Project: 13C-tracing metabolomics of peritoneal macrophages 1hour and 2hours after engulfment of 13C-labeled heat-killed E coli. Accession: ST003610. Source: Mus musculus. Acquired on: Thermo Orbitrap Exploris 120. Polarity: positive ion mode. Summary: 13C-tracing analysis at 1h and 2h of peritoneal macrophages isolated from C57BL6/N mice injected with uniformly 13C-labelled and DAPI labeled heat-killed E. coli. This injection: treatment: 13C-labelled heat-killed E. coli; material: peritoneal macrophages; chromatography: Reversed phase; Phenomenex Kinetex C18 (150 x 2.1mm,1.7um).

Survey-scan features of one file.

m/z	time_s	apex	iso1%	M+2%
848.012	107	8.1e4	-	-
866.941	107	7.2e4	-	-
90.008	107	6.7e4	-	-
81.521	107	6.6e5	-	-
883.395	107	2.0e5	-	-
847.931	107	1.1e5	-	-
726.870	107	8.9e4	-	-
260.186	107	1.2e6	12	-
279.170	107	1.2e6	-	-
171.138	107	8.6e5	-	-
583.272	107	7.3e5	70	-
114.092	107	6.7e5	-	-
82.537	107	4.7e5	-	-
459.257	107	4.6e5	-	-
189.148	107	4.1e5	-	-
210.110	107	4.0e5	-	-
170.118	107	4.0e5	-	-
304.212	107	3.3e5	-	-
245.186	107	2.5e5	-	-
267.131	107	2.4e5	-	-
352.166	107	2.0e5	-	-
245.150	107	1.9e5	-	-
90.008	107	1.6e5	-	-
100.011	107	1.2e5	-	-
761.843	107	1.0e5	-	-
378.239	107	9.3e4	-	-
259.202	107	5.6e5	-	-
313.155	107	4.0e5	-	-
363.238	107	3.3e5	-	-
547.754	107	2.9e5	69	-
906.579	107	2.9e5	-	-
211.130	107	2.5e5	-	-
176.143	107	2.5e5	-	-
171.099	107	2.3e5	-	-
113.096	107	1.8e5	-	-
239.175	107	1.8e5	-	-
410.207	107	1.4e5	-	-
200.972	107	1.3e5	-	-
253.141	107	1.2e5	-	-
184.485	107	1.1e5	-	-
